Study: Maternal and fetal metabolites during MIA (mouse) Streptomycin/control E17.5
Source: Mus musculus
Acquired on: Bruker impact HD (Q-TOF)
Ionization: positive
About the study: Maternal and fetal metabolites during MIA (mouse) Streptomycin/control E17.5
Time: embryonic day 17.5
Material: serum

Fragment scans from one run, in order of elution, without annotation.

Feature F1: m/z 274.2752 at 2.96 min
106.0800=0.068
128.9095=0.074
151.0949=0.103
196.9707=0.082
201.9214=0.065
203.9997=0.115
209.9423=0.062
214.9045=0.094
216.9533=0.065
230.2630=0.135
238.9350=0.062
254.0019=0.068
267.9900=0.079
274.2776=1.000

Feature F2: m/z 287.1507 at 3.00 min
113.0602=1.000
114.0620=0.151
139.0046=0.106
142.9879=0.126
155.1067=0.141
158.1069=0.131
164.9194=0.151
167.0325=0.106
206.0594=0.126
245.1323=0.106
251.0711=0.151
253.2146=0.111
262.9959=0.141
285.1966=0.116

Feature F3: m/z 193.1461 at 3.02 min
82.0647=0.571
83.0729=1.000
84.0780=0.281
129.0356=0.126
135.0449=0.273
137.9910=0.143
138.0377=0.122
138.1305=0.618
165.0762=0.210
169.0051=0.122
171.0733=0.143
172.1083=0.160
181.0232=0.134
187.8286=0.139

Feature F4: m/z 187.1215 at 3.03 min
116.9976=0.172
123.9460=0.122
124.1517=0.204
133.9706=0.104
136.9290=0.104
146.9605=0.186
152.0326=0.163
159.0741=0.118
163.9390=0.312
163.9667=0.163
165.0758=0.222
166.0229=0.145
174.0703=0.145
187.1226=1.000

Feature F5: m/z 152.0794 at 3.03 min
108.0433=0.375
120.0570=0.357
127.0388=0.170
128.0299=0.241
129.0655=0.634
133.0605=0.554
138.0656=0.196
139.0286=0.188
144.0639=0.357
149.0070=0.214
149.0301=0.188
149.0617=0.277
150.0791=0.214
152.0791=1.000

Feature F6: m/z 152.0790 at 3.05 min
128.9878=0.279
129.0625=0.885
129.1489=0.287
132.0402=1.000
133.0560=0.303
138.0282=0.287
138.0637=0.213
139.9835=0.246
140.0335=0.238
140.0572=0.287
146.9748=0.188
147.0047=0.164
149.0128=0.164
150.0754=0.238

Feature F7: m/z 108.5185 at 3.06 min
87.0055=1.000
96.0101=0.366
98.0113=0.119
98.8938=0.277

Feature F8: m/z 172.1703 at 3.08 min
84.9396=0.084
116.1109=0.091
124.0223=0.087
125.9605=0.084
131.9316=0.207
132.9352=0.091
138.0717=0.153
149.9397=0.513
150.0159=0.411
153.1306=0.109
160.9273=0.091
166.9443=0.080
169.9924=0.076
172.1678=1.000

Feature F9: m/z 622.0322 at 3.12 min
147.0279=0.070
179.0271=0.085
286.9470=0.068
354.7837=0.062
393.9753=0.134
475.9871=0.066
484.9852=0.062
507.0118=0.068
523.0245=0.099
540.0024=0.146
544.9386=0.074
560.9774=0.074
602.0117=0.068
622.0307=1.000

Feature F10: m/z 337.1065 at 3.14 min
127.9620=0.087
147.1156=0.094
230.0287=0.106
253.9662=0.091
262.9606=0.094
265.8987=0.083
266.9607=0.094
308.0337=0.106
312.9853=0.098
313.2108=0.091
316.7398=0.157
324.9631=0.091
335.2216=0.138
337.1082=1.000

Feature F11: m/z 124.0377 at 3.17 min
78.0349=0.090
84.9624=0.150
102.9576=0.090
115.0271=0.184
124.0390=1.000

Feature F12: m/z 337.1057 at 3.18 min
107.0868=0.118
171.0037=0.118
172.9572=0.118
177.0669=0.148
178.9371=0.138
190.0501=0.128
202.8242=0.123
238.9671=0.128
289.8826=0.158
292.9309=0.177
297.7056=0.153
316.0201=0.143
320.2832=0.167
337.1035=1.000

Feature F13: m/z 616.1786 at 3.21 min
130.9991=0.026
135.9799=0.024
141.0899=0.024
483.1289=0.032
497.1416=0.085
498.1483=0.112
499.1625=0.040
500.1709=0.030
557.1703=0.386
558.1697=0.126
568.4265=0.025
614.1485=0.031
614.1894=0.099
616.1801=1.000

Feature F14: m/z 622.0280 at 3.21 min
178.8937=0.122
199.1837=0.110
206.9649=0.113
245.9363=0.107
286.9337=0.110
326.8520=0.095
337.1076=0.119
366.4094=0.089
413.9747=0.141
433.9805=0.128
540.0073=0.254
559.1855=0.156
619.1734=0.095
622.0286=1.000

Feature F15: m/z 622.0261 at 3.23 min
121.9220=0.072
156.0660=0.079
305.9200=0.086
346.8394=0.079
351.1435=0.084
367.3843=0.084
379.8893=0.075
403.9380=0.075
475.9961=0.124
478.0112=0.098
531.9500=0.079
604.7361=0.103
619.2039=0.103
622.0259=1.000

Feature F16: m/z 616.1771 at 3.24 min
441.2646=0.034
461.1074=0.037
483.1238=0.047
497.1443=0.070
498.1464=0.134
499.1511=0.114
511.2868=0.036
528.0666=0.041
534.4659=0.034
557.1025=0.043
557.1705=0.359
558.1635=0.060
614.1786=0.102
616.1788=1.000

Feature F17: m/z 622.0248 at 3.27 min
186.9261=0.064
204.9703=0.050
290.0037=0.079
290.9353=0.074
319.9076=0.052
331.9489=0.119
341.0271=0.060
351.9647=0.067
452.9033=0.052
483.2078=0.067
537.8901=0.052
563.3096=0.057
576.6332=0.057
622.0270=1.000

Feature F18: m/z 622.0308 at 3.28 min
172.9757=0.067
178.0092=0.053
207.9964=0.051
227.9784=0.049
245.9399=0.064
331.9590=0.102
350.8392=0.051
369.0298=0.051
439.8930=0.051
529.9060=0.058
539.9960=0.078
576.9462=0.060
619.2067=0.053
622.0294=1.000

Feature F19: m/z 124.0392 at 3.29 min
113.0372=0.103
124.0396=1.000

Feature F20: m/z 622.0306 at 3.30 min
123.9973=0.073
133.0698=0.063
147.0784=0.061
248.9791=0.088
287.9487=0.090
292.9918=0.063
331.9544=0.073
333.9395=0.086
393.9598=0.063
414.9669=0.079
470.9998=0.079
501.1694=0.065
619.4040=0.116
622.0258=1.000

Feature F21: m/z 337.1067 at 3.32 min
199.0272=0.120
200.9848=0.120
215.0259=0.106
245.0914=0.129
263.9054=0.097
268.9057=0.083
272.9861=0.120
282.9052=0.092
300.0727=0.147
308.8663=0.124
321.8991=0.120
322.9738=0.115
335.1055=0.101
337.1056=1.000

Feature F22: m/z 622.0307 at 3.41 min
245.9340=0.105
254.9651=0.074
287.2440=0.067
309.9522=0.148
359.9732=0.074
378.9500=0.072
391.9768=0.081
393.9682=0.108
397.0172=0.069
473.9939=0.065
494.9892=0.079
532.8616=0.077
539.9910=0.067
622.0331=1.000

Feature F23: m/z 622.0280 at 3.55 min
104.1056=0.121
197.1353=0.098
248.9794=0.086
269.9416=0.095
304.2966=0.092
354.9379=0.118
361.0367=0.081
428.4557=0.089
455.9851=0.086
476.0187=0.098
481.3448=0.101
540.0178=0.144
550.2107=0.104
622.0260=1.000

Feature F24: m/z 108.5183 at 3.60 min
77.9981=0.079
87.0031=0.167
96.0058=0.079
97.5187=0.056
98.4431=0.047
98.5133=1.000
108.5189=0.140

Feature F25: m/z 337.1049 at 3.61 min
137.0546=0.094
148.8983=0.077
159.9913=0.084
197.0581=0.084
206.9974=0.087
222.9277=0.074
223.9318=0.090
243.0903=0.100
257.0191=0.087
273.1026=0.084
280.9760=0.106
284.9366=0.106
289.9782=0.087
337.1051=1.000

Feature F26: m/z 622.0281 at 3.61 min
119.0094=0.088
198.9685=0.071
210.9178=0.079
223.9354=0.079
245.9400=0.088
289.9433=0.093
305.9574=0.077
328.9883=0.071
349.9645=0.126
436.9836=0.085
484.8760=0.077
539.9767=0.079
602.0301=0.071
622.0269=1.000

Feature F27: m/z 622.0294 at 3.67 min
129.1030=0.068
226.9159=0.071
273.1028=0.090
363.2735=0.071
393.9671=0.093
400.0242=0.073
496.9528=0.071
498.8826=0.100
499.0087=0.068
540.0067=0.141
558.0147=0.124
568.0690=0.076
576.2045=0.090
622.0355=1.000

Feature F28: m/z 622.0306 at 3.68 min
188.9708=0.098
245.9431=0.130
248.9019=0.104
358.9784=0.108
361.2791=0.133
390.9336=0.117
398.9727=0.108
455.5225=0.101
455.9899=0.174
475.9846=0.104
506.1068=0.104
561.9020=0.108
582.9900=0.108
622.0249=1.000

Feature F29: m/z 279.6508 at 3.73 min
136.0334=0.199
184.0752=1.000
191.9455=0.234
198.9726=0.277
200.9680=0.241
202.0445=0.163
202.9487=0.156
217.9893=0.163
229.0095=0.206
233.9414=0.199
235.1765=0.213
240.1027=0.241
240.9970=0.248
261.2298=0.199

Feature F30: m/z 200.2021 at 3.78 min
83.0843=0.041
88.0729=0.050
118.9067=0.054
155.9719=0.047
158.9655=0.056
165.9572=0.047
178.1166=0.079
183.9672=0.050
194.9456=0.041
200.2029=1.000

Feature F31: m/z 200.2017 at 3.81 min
99.1161=0.094
128.9117=0.176
140.0722=0.090
141.0520=0.202
155.9818=0.129
156.9897=0.086
163.1566=0.116
174.0293=0.112
174.9781=0.090
176.9597=0.090
176.9762=0.094
189.9611=0.167
200.1992=1.000

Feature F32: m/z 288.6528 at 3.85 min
86.0982=0.436
113.0627=0.298
140.0471=0.458
184.0748=1.000
197.9387=0.351
237.9912=0.319
240.0905=0.745
254.0154=0.341
256.0298=0.553
258.0027=0.606
260.0948=0.468
270.9690=0.394
274.0195=0.373
287.1441=0.426

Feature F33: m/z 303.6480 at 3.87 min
86.0985=0.466
104.1075=1.000
105.0693=0.406
123.9529=0.256
124.9953=0.474
131.0001=0.391
165.9773=0.338
184.0716=0.338
198.9713=0.316
216.9814=0.451
237.0891=0.256
240.0945=0.293
252.8162=0.271
276.9840=0.368

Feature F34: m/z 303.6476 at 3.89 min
104.1092=1.000
114.0554=0.649
142.9814=0.509
172.9556=0.649
184.0704=0.667
186.0847=0.456
212.9674=0.456
219.0010=0.456
235.9078=0.491
243.0265=0.474
247.0211=0.474
267.0707=0.509
285.2538=0.562
289.1551=0.474

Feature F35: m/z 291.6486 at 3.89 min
79.0515=0.458
123.1166=0.562
154.9431=0.437
157.0333=0.792
184.0721=1.000
201.9357=0.583
210.9674=0.562
216.9109=0.542
216.9582=0.562
231.1155=0.500
240.1006=0.896
262.1132=0.583
264.0985=0.646
271.9578=0.583

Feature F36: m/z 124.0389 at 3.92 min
84.9625=0.050
90.9495=0.073
124.0388=1.000

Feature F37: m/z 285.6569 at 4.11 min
112.9946=0.459
118.9215=0.571
127.0250=0.316
162.9999=0.306
174.0338=0.337
180.9594=0.500
184.0742=0.735
216.9850=0.500
226.0248=0.306
228.9788=0.398
240.0966=0.459
259.7987=0.367
273.0187=0.347
277.1521=1.000

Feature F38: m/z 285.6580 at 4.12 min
104.1053=0.864
149.0087=0.446
184.0713=0.509
207.9335=0.255
228.9606=0.364
228.9779=0.391
240.1018=0.245
251.9119=0.236
258.0375=0.409
268.1475=0.300
274.9616=0.245
276.8805=0.354
277.1549=1.000
277.9613=0.236

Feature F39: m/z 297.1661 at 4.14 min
81.0699=0.476
123.1253=0.400
167.0438=0.362
184.0709=0.857
199.9412=0.352
239.2325=0.686
241.1124=0.381
252.9508=0.562
256.0020=1.000
258.0058=0.695
264.9637=0.362
268.9592=0.419
285.6847=0.390
286.1535=0.609

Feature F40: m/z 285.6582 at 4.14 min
85.1015=0.515
131.0056=0.281
135.0877=0.340
158.0323=0.320
169.0486=0.456
180.9604=0.534
184.0737=1.000
185.0706=0.350
216.9826=0.408
247.9717=0.359
262.0677=0.379
267.8566=0.291
276.8759=0.543
277.1505=0.932

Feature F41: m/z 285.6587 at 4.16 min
104.1055=0.338
158.0362=0.451
184.0744=0.451
190.8854=0.380
203.9994=0.296
216.9779=0.282
228.9822=0.451
237.9399=0.352
244.1403=0.437
245.1086=0.310
268.1418=0.296
276.8368=0.296
277.1515=1.000
277.2966=0.352

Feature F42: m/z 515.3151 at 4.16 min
86.0992=0.075
104.1078=0.643
146.9808=0.148
184.0764=0.070
216.9820=0.069
217.2550=0.064
313.2728=0.069
449.1961=0.080
459.0882=0.070
459.2462=0.647
460.2567=0.069
478.2663=0.075
478.3380=0.169
515.3176=1.000

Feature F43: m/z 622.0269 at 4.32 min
247.9165=0.082
286.9337=0.071
287.9506=0.071
289.8501=0.073
348.0261=0.063
379.9220=0.067
390.8958=0.069
393.9832=0.089
413.9673=0.080
435.3607=0.067
472.8849=0.078
496.8848=0.067
619.3636=0.261
622.0312=1.000

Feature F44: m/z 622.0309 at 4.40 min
210.9642=0.139
229.9178=0.098
337.3076=0.095
540.0041=0.133
542.5239=0.112
546.8885=0.098
554.8173=0.115
557.5083=0.109
558.0325=0.130
569.0528=0.089
592.4338=0.109
619.3741=0.104
620.3563=0.098
622.0247=1.000

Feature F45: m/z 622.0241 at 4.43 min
176.0304=0.097
285.9536=0.134
287.9374=0.104
289.0005=0.127
311.0393=0.107
322.9236=0.114
405.2502=0.151
438.1853=0.100
485.0330=0.094
495.2149=0.100
510.4908=0.114
618.7541=0.104
619.3745=0.141
622.0282=1.000

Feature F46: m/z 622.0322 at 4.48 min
237.0007=0.058
242.9253=0.060
288.8399=0.054
331.9628=0.062
339.7267=0.058
365.1909=0.064
390.8001=0.062
413.9708=0.101
415.9720=0.056
454.0389=0.067
483.3575=0.054
540.0005=0.080
619.3582=0.099
622.0294=1.000

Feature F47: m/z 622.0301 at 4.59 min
331.9494=0.123
349.9584=0.130
361.2104=0.113
397.7677=0.113
421.1512=0.119
440.8537=0.106
465.3994=0.119
475.9895=0.113
485.7267=0.143
502.8419=0.116
515.3980=0.123
619.3531=0.106
619.3780=0.133
622.0304=1.000

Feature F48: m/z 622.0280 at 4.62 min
248.8460=0.108
248.9233=0.108
282.9537=0.089
288.9302=0.111
311.9452=0.096
329.0571=0.121
331.9581=0.092
393.8142=0.143
457.1981=0.105
493.9978=0.083
552.7491=0.111
561.0495=0.099
607.2471=0.086
622.0288=1.000

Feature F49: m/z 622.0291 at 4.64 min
163.0118=0.122
232.9236=0.068
280.9232=0.088
302.8933=0.066
321.2106=0.081
411.7947=0.066
477.9792=0.130
523.1190=0.086
540.0095=0.078
569.4038=0.093
587.5358=0.083
610.6318=0.068
619.4012=0.095
622.0231=1.000

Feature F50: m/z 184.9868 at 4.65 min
111.1217=0.116
116.9705=0.157
117.9732=0.232
133.9813=0.177
135.9873=0.121
137.9828=0.116
142.9372=0.162
154.9980=0.121
161.9713=1.000
163.9384=0.151
166.0175=0.167
174.9027=0.126
178.9894=0.162
179.9785=0.212

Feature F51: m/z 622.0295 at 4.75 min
259.0474=0.127
269.1805=0.102
357.8453=0.120
377.8910=0.102
436.9820=0.153
455.9999=0.124
468.3348=0.127
521.0181=0.116
563.5226=0.142
577.7387=0.109
579.2936=0.113
619.3888=0.189
620.4949=0.109
622.0293=1.000

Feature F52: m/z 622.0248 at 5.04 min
173.0177=0.105
184.0637=0.112
269.9363=0.214
281.0042=0.116
289.9443=0.126
292.9194=0.105
333.9506=0.143
516.1531=0.102
516.7990=0.116
540.0157=0.119
593.2886=0.112
609.5240=0.116
620.4072=0.116
622.0340=1.000

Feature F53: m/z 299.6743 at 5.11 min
86.0910=0.356
118.9189=0.329
123.1173=0.466
185.0716=0.343
216.9788=0.397
222.9209=0.397
224.1030=0.343
228.9763=0.370
233.8554=0.438
233.8975=0.630
248.0203=0.438
251.9048=1.000
290.8454=0.452
291.1808=0.466

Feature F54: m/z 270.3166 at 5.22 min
86.1017=0.077
95.0839=0.101
149.1315=0.074
168.0869=0.051
206.8720=0.081
219.9616=0.064
225.1931=0.067
240.9188=0.141
270.3191=1.000

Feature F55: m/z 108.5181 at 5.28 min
78.0012=0.912
87.0042=1.000
87.1054=0.500
96.0101=0.750
97.0159=0.515
98.0178=0.500
106.0174=0.382

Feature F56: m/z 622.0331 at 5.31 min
184.0757=0.080
214.9602=0.078
230.9261=0.078
245.9418=0.103
294.9218=0.072
351.9564=0.067
455.9817=0.132
496.7912=0.090
498.7344=0.098
527.8518=0.072
559.0339=0.072
572.7090=0.078
619.3798=0.090
622.0317=1.000

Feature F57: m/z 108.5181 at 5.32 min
77.9999=0.549
87.0061=1.000
96.0180=0.941
98.0145=0.588
105.0165=0.667
105.0326=0.667
106.0156=0.647

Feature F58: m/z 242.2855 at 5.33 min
100.9249=0.053
137.8371=0.055
158.8886=0.037
184.8859=0.021
200.2064=0.142
201.9448=0.047
208.8870=0.073
220.9036=0.034
242.2878=1.000

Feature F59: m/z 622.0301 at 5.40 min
247.1384=0.097
247.9348=0.097
305.8621=0.085
318.2849=0.119
344.8674=0.100
359.2875=0.088
379.2755=0.109
391.9767=0.125
426.7871=0.094
435.7863=0.085
470.7374=0.112
477.9793=0.097
576.0269=0.097
622.0291=1.000

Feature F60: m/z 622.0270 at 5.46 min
155.0138=0.110
225.8778=0.110
246.9282=0.134
264.9741=0.138
308.7484=0.157
355.2139=0.126
367.3807=0.134
400.8546=0.130
440.2012=0.126
506.3507=0.130
566.2296=0.138
602.1293=0.146
619.3555=0.197
622.0262=1.000
